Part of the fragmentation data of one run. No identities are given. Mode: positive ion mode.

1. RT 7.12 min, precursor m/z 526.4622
57.0717 88
67.0563 33
69.0719 47
71.0877 60
81.0721 70
88.0417 96
93.0727 38
95.0882 85
98.9869 58
106.0528 39
121.1046 35
123.1203 33
149.1003 999
189.1320 39
197.0859 117
341.3149 141
409.3567 42
427.3664 123

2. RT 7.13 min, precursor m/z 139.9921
57.0466 91
57.9367 156
58.0306 321
58.0670 201
70.0671 66
71.0625 97
81.0468 46
83.0627 77
97.0786 37
98.0741 999
99.0580 286
108.0714 49
116.9752 510
122.0746 395
123.0955 37

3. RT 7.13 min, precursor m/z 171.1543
55.0561 218
72.0464 999
72.0826 42
83.0878 270
89.0734 935
136.1539 39
171.1540 974

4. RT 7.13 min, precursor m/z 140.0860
55.9470 45
56.0512 32
57.0466 48
57.9368 243
58.0306 248
58.0669 214
70.0672 54
72.0465 41
83.0626 106
98.0741 815
98.9639 53
99.0581 250
116.9752 999
122.0746 335
140.0856 420

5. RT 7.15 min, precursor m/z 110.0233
68.0513 32
69.0468 143
72.9390 39
78.0009 241
83.0627 30
87.0065 999
88.0064 36
93.0474 30
96.0118 45

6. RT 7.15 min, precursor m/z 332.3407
58.0670 327
69.0716 32
91.0567 999
121.1042 37
139.1156 40
203.1332 67
240.2749 221
259.1972 69
332.3400 938

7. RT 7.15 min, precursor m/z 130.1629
57.0718 107
74.0256 42
74.0984 89
78.0010 111
84.0831 34
86.0988 22
87.0065 456
88.1145 437
96.0118 24
113.9672 98
130.1627 999

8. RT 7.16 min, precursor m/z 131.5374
69.0719 41
86.0988 999
88.0067 621
97.0123 270
115.9673 127
116.9753 37

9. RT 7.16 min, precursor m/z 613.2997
81.0722 98
105.0728 127
107.0886 132
119.0888 105
126.0255 722
157.1058 138
159.1213 109
185.1375 120
199.1538 158
209.1380 247
213.1696 140
227.1488 160
319.2496 216
337.2623 391
462.2798 999
480.2907 561
498.3017 421
516.3138 163

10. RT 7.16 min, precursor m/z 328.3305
55.0560 87
56.0514 157
57.0716 66
67.0561 79
69.0719 90
71.0876 38
79.0564 60
81.0722 72
83.0877 47
95.0882 66
98.9866 36
107.0888 35
280.3082 121
292.3078 55
310.3189 999

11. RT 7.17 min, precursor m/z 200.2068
55.9363 50
57.0717 91
70.0673 49
71.0512 42
72.9390 36
74.0985 72
75.1020 52
88.0781 150
128.9543 71
130.1631 241
133.0551 37
135.9497 39
144.1421 203
146.9653 40
195.0247 38
200.2064 999

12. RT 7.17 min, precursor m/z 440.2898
55.0560 33
57.0353 98
57.0717 238
67.0563 54
69.0718 84
71.0875 144
81.0721 85
83.0878 46
85.1035 85
95.0882 123
97.1040 30
109.1043 51
299.2663 999

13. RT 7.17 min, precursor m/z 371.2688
79.0564 65
81.0721 129
93.0724 110
95.0884 108
97.0673 77
107.0884 145
119.0885 89
121.1044 87
123.0841 59
133.1048 77
135.1207 82
147.0858 60
149.1002 88
157.1051 60
161.1006 90
199.1539 57
235.1751 226
371.2679 999

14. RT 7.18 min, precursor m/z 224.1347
56.9440 79
58.0670 144
60.0826 86
72.9390 73
79.0564 230
91.0568 195
93.0725 719
95.0518 55
97.9715 133
113.9670 431
119.0526 74
121.0682 269
131.9780 90
141.9627 245
155.9789 51
159.9736 311
165.0593 399
224.1343 999

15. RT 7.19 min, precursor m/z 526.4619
57.0717 32
71.0876 31
81.0720 48
88.0418 67
93.0725 37
95.0882 48
98.9869 31
106.0527 32
109.1044 48
121.1046 33
149.1003 999
189.1325 31
197.0860 105
341.3151 75
409.3581 57
427.3698 128

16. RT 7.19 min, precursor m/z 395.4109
57.0717 47
58.0670 579
81.0722 174
84.0831 999
123.1203 360
256.2705 68
322.3193 58
378.3832 74
395.4103 975

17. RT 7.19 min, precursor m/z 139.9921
55.0309 55
57.9367 323
58.0671 302
67.8875 50
69.9319 43
70.0671 79
83.0627 133
116.9752 999

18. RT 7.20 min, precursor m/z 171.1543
55.0560 195
72.0464 999
83.0878 237
89.0734 786
100.1148 46
171.1541 940

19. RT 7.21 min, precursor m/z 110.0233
78.0010 218
87.0065 999
88.0067 31
96.0121 74

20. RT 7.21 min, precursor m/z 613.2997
55.0560 92
107.0888 120
126.0255 627
145.1052 118
157.1059 110
159.1215 125
199.1542 102
208.0696 104
209.1380 197
213.1698 112
227.1502 177
227.1860 96
319.2519 176
337.2615 269
462.2801 999
480.2904 547
498.3024 359
516.3104 175

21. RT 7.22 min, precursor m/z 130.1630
57.0717 103
74.0256 45
74.0984 107
78.0009 125
84.0832 30
87.0065 576
88.1145 468
96.0123 30
113.9669 110
130.1628 999

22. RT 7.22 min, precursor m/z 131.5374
69.0718 82
79.0011 64
86.0988 999
88.0067 877
97.0123 385
115.9673 114

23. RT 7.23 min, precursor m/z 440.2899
57.0353 41
57.0717 204
62.0620 200
67.0562 37
69.0719 62
71.0875 138
81.0722 53
83.0878 44
85.1036 72
95.0882 89
109.1042 48
155.0145 39
268.2708 88
299.2664 999
379.2343 56
422.2780 56

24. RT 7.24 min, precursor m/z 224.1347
56.9441 77
58.0670 142
60.0827 81
72.9390 62
79.0564 221
91.0568 163
93.0725 685
97.9717 108
113.9669 370
119.0531 69
121.0682 204
131.9778 61
141.9626 226
155.9792 73
159.9737 253
165.0592 352
200.9785 66
224.1344 999

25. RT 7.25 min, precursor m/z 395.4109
57.0716 37
58.0670 525
67.0561 31
81.0722 164
84.0831 882
95.0885 37
123.1203 396
256.2696 47
322.3188 44
378.3827 45
395.4102 999

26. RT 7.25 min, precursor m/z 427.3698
67.0563 30
81.0721 53
85.0308 278
86.0343 34
93.0724 37
121.1042 43
149.1004 999
310.3033 31
427.3728 124

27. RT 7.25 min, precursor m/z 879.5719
57.0717 132
57.9002 45
62.0619 185
69.0719 47
81.0722 84
85.1034 55
95.0884 62
178.0003 51
280.8895 53
299.2661 999
422.2780 310
440.2891 563
839.4232 55

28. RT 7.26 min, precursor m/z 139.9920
57.9367 294
58.0670 313
69.0717 66
70.0673 72
83.0626 96
105.0011 45
116.9753 999

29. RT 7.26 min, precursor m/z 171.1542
55.0561 227
72.0464 984
83.0878 321
89.0734 866
100.1147 51
171.1541 999

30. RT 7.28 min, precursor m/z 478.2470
55.0561 44
67.0561 55
69.0718 65
81.0721 112
95.0882 155
99.0466 47
109.1044 90
149.1005 121
165.0956 61
179.0756 58
179.9877 54
182.0417 41
337.2832 296
417.1923 83
431.8952 46
435.2037 518
464.9620 56
478.2466 999

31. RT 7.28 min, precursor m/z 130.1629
57.0718 81
74.0256 49
74.0950 15
74.0985 102
78.0010 112
84.0831 26
87.0065 496
88.1146 440
96.0120 37
113.9670 88
130.1628 999

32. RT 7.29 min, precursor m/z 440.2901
57.0353 37
57.0717 214
62.0620 247
69.0718 58
71.0875 112
81.0721 69
83.0878 37
85.1036 57
95.0881 81
97.1039 34
98.9869 45
109.1043 51
155.0146 42
268.2707 112
299.2664 999
379.2350 63
422.2790 49
440.2883 41

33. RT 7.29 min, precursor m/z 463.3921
67.0561 37
81.0720 129
93.0726 34
95.0883 89
121.1047 57
123.1202 35
149.1004 999
151.0797 187
177.0967 52
189.1337 33
191.1119 83
221.0745 31
420.2322 69

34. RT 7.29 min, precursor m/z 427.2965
79.0565 96
81.0722 164
85.0308 328
93.0725 135
95.0881 157
105.0731 91
107.0885 100
119.0890 78
121.1045 128
125.0269 97
147.1206 55
149.1004 999
153.0587 58
233.1238 66
245.1235 60
327.2046 63
409.2850 547
427.2958 186

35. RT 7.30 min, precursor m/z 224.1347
56.9440 114
58.0669 111
60.0827 95
72.9392 84
79.0564 234
91.0567 196
93.0725 714
97.9716 125
113.9669 448
119.0524 80
121.0682 231
131.9780 97
141.9628 268
155.9791 78
159.9738 287
165.0593 388
200.9783 69
224.1344 999

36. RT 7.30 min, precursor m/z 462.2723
57.0718 87
71.0872 58
81.0725 58
85.1038 67
95.0877 81
120.9694 92
149.1003 136
176.0390 56
299.2658 244
401.2162 236
419.2285 999
452.6739 52
462.2712 320

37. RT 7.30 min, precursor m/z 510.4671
68.9991 57
69.0720 51
81.0721 72
95.0884 99
97.1036 62
121.1049 72
143.1331 71
149.1002 964
151.0799 352
175.1171 92
189.1328 999
191.1121 152
203.1494 152
206.9656 54
389.1161 70
411.3763 406
429.3474 185
502.4794 61

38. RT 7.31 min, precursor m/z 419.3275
57.0718 495
62.8998 65
71.0876 999
85.1035 410
95.0039 55
97.0002 77
127.1519 78
149.0276 797
194.8739 60
405.4885 72

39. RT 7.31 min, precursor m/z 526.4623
57.0717 104
67.0562 60
69.0719 74
71.0876 53
81.0722 109
88.0418 210
95.0882 121
98.9869 70
106.0532 75
121.1047 58
149.1003 999
151.0797 88
155.0148 72
189.1331 64
197.0864 192
341.3146 203
371.3033 63
427.3694 139

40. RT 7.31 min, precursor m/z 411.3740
69.0719 69
81.0722 80
84.0828 51
95.0883 33
121.1050 50
149.1005 999
161.1365 42
174.1089 69
175.1167 208
189.1327 826
202.1167 35
203.1495 63
212.8640 33
411.3733 164

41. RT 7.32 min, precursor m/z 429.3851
55.0560 36
69.0721 56
81.0722 57
93.0724 77
95.0884 35
119.0890 50
121.1047 64
149.1004 999
151.0796 287
174.1089 50
175.1169 73
189.1330 491
191.1115 107
203.1497 45
247.0282 34
262.2914 34
293.8855 33
411.3716 92

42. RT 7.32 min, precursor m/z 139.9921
55.0311 41
57.9367 286
58.0670 423
70.0672 50
83.0628 146
99.9215 38
116.9753 999

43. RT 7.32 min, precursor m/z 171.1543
55.0561 221
72.0465 999
83.0879 241
89.0735 925
100.1147 57
171.1541 944

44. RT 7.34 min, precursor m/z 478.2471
55.0561 74
57.0353 61
67.0563 100
69.0720 130
80.9282 62
81.0723 129
95.0886 92
108.9125 66
149.1004 151
161.9760 101
165.0956 85
185.0530 72
196.9939 72
337.2842 292
398.9408 72
435.2022 611
442.3550 90
478.2468 999

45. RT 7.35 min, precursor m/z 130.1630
57.0718 86
68.9954 15
74.0258 34
74.0986 118
78.0009 123
84.0832 31
86.0091 19
87.0066 477
88.1147 475
96.0120 32
113.9671 107
130.1629 999

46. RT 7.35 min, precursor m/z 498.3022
55.0560 34
67.0563 30
69.0720 62
81.0724 57
109.1045 57
119.0889 58
123.1202 32
126.0259 97
137.1003 126
149.1001 43
165.0959 999
346.2152 174
498.2973 43

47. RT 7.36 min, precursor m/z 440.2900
57.0718 170
62.0620 280
69.0720 44
71.0876 151
81.0722 44
85.1036 96
95.0885 88
98.9870 54
109.1044 48
155.0149 46
268.2711 99
299.2665 999
379.2340 78
422.2769 62
440.2882 35

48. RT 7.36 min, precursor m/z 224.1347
56.9442 86
58.0671 133
60.0828 91
72.9392 95
79.0565 218
91.0569 180
93.0726 735
97.9716 128
113.9671 567
119.0526 78
121.0684 241
131.9783 97
141.9627 285
155.9794 76
159.9738 255
165.0595 366
200.9786 78
224.1346 999

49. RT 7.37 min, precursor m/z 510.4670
55.0560 44
69.0719 51
81.0722 38
91.0566 40
95.0882 46
119.0889 85
149.1004 626
160.1815 34
165.0957 42
175.1160 72
189.1328 999
203.1484 92
329.2916 34
411.3724 356
429.3836 44

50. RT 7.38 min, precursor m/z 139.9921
52.8948 42
55.0308 45
57.9367 290
58.0671 383
65.8937 43
69.0721 55
70.0670 117
83.0627 147
116.9753 999

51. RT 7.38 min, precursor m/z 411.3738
69.0718 79
81.0720 59
83.0878 49
84.0831 291
93.0724 66
95.0882 72
121.1043 71
130.0902 58
149.1004 921
174.1088 187
175.1166 309
189.1327 999
203.1488 125
411.3714 224

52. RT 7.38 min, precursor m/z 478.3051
55.0561 97
62.0619 268
67.0563 260
69.0718 148
79.0561 94
81.0721 269
93.0726 99
95.0882 169
109.1041 94
119.0889 126
121.1043 105
131.0892 76
149.1007 156
151.0793 90
165.0960 153
337.2824 999
417.1896 86
435.2016 448

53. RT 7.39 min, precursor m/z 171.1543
55.0560 186
69.9019 30
72.0464 999
83.0834 41
83.0878 280
89.0734 873
171.1539 960

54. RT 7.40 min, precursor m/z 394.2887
55.0561 100
67.0562 208
69.0719 302
79.0564 170
81.0722 999
83.0879 88
93.0725 298
95.0882 625
105.0729 93
107.0885 308
109.1044 428
121.1045 285
122.0305 556
123.1202 248
135.1207 193
137.1368 122
149.1367 262
163.1531 131

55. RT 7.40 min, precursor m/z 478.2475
55.0561 132
62.0619 345
67.0562 261
69.0720 165
81.0721 397
93.0724 192
95.0882 253
98.9871 112
107.0887 112
109.1041 170
149.1001 100
165.0955 357
205.1283 96
263.2428 129
337.2822 999
435.2001 173
460.2984 141
478.2451 516

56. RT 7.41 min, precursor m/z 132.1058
69.0718 47
79.0012 50
86.0988 999
88.0067 614
89.0045 329
97.0123 220
98.0101 183
115.9673 91
116.9754 43
117.9627 52

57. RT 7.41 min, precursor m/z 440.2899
57.0353 42
57.0718 248
62.0620 251
67.0561 40
69.0719 54
71.0876 177
81.0721 72
85.1035 70
95.0882 125
98.9871 45
109.1043 46
155.0151 41
268.2711 111
299.2664 999
379.2349 74
422.2778 72
440.2880 37

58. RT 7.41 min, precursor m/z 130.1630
57.0716 95
74.0257 48
74.0986 107
78.0009 186
84.0833 26
86.0086 35
87.0065 692
88.1145 486
96.0120 23
113.9671 135
130.1628 999

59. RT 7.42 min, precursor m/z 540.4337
69.0720 68
86.0988 81
130.0690 81
144.0848 235
167.0780 126
168.0855 317
170.1013 135
182.1013 98
184.1172 90
185.0765 69
352.3098 305
354.3247 140
364.3092 143
366.3257 553
381.3372 247
392.3060 80
523.4037 999
540.4323 190

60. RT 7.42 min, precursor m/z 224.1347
56.9441 117
58.0671 136
60.0827 86
72.9392 106
79.0564 211
91.0568 188
93.0725 662
97.9715 146
113.9669 531
119.0527 85
121.0683 211
131.9780 119
141.9627 327
155.9791 72
159.9737 366
165.0591 368
200.9780 69
224.1343 999

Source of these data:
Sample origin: Mus musculus
Acquired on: Q Exactive
Dataset: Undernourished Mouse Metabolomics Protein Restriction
